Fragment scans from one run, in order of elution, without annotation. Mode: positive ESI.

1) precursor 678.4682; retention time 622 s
137.142 3, 237.226 4, 239.239 12, 268.268 12, 269.270 4, 282.279 4, 299.258 7, 313.277 7, 535.473 25, 536.474 11, 537.487 100, 538.493 38, 539.497 9

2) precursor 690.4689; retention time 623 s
109.110 4, 121.113 2, 123.126 3, 137.141 3, 151.157 2, 219.216 3, 237.227 8, 239.244 6, 251.242 4, 280.268 5, 282.288 3, 299.263 3, 311.262 5, 313.277 4, 509.456 4, 523.477 2, 547.471 4, 548.472 2, 549.488 100, 550.492 38, 551.501 15, 552.501 4

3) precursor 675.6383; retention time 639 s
207.219 4, 212.209 4, 218.125 10, 220.139 4, 233.227 4, 237.231 7, 239.242 8, 268.268 16, 282.282 10, 299.264 7, 303.310 23, 304.315 5, 313.275 6, 321.319 36, 322.326 6, 338.346 100, 339.346 22, 340.354 4, 535.472 35, 536.473 11, 537.489 83, 538.492 15

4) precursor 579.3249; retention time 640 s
259.059 3, 315.118 8, 337.102 11, 338.105 2, 371.179 4, 393.163 36, 394.165 10, 409.156 2, 449.225 100, 450.228 27, 451.231 4, 465.220 5, 505.286 91, 506.291 28, 507.292 5, 561.348 3

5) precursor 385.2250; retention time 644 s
102.021 7, 118.983 6, 161.002 42, 162.999 3, 231.104 3, 273.125 100, 274.127 9, 275.123 8

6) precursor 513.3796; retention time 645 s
401.219 60, 457.287 100, 458.288 50, 511.399 57

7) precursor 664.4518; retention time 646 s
109.108 3, 123.125 4, 137.140 3, 149.053 3, 221.091 4, 225.050 7, 239.103 6, 267.003 2, 268.267 12, 285.013 5, 299.065 6, 299.261 11, 341.020 15, 355.069 9, 359.031 30, 360.037 4, 400.980 3, 439.201 2, 523.470 100, 524.475 27, 525.476 7, 551.329 3

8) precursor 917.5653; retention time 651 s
163.119 4, 203.113 5, 219.180 3, 259.175 100, 260.177 20, 415.177 23, 416.180 7, 471.238 18, 472.241 4, 527.300 19, 528.304 5, 563.225 4, 581.238 3, 619.294 3, 675.357 2

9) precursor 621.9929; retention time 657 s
269.944 13, 274.935 10, 289.954 13, 290.931 11, 331.958 13, 351.966 13, 393.164 38, 393.970 26, 413.978 18, 415.976 9, 449.226 78, 450.230 27, 455.990 22, 475.997 16, 477.990 37, 505.284 48, 506.289 21, 540.005 100, 541.001 9, 558.013 37, 561.347 11, 583.329 32

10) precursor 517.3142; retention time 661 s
251.052 28, 307.114 53, 308.118 10, 363.174 100, 364.177 19, 365.181 5, 419.235 11, 515.422 6

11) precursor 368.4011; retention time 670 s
284.295 100

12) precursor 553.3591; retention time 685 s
263.202 8, 312.174 3, 313.185 100, 314.186 19, 315.181 4

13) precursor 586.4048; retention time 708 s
306.129 7, 324.213 3, 362.189 18, 363.193 4, 418.252 34, 419.254 9, 474.312 100, 475.315 31, 476.318 5, 530.374 30, 531.377 11, 532.379 2

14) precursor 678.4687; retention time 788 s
95.096 3, 109.110 3, 137.138 3, 151.157 3, 207.222 3, 237.228 2, 239.243 7, 268.270 13, 282.285 7, 299.264 9, 313.279 3, 535.474 19, 536.471 9, 537.491 100, 538.493 41, 539.492 5

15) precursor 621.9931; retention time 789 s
475.988 40, 477.988 79, 540.011 100, 558.023 38

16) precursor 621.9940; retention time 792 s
351.967 27, 393.975 36, 413.973 48, 455.990 51, 476.002 39, 477.988 85, 540.010 100, 558.017 45

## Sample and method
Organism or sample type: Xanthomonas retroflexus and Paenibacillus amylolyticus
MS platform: microTOF LC
Sample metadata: treatment: co-culture interaction zone; medium: 50% tryptic soy agar; extract: pooled methanol, butanol and ethyl acetate; time: 24 h
Title: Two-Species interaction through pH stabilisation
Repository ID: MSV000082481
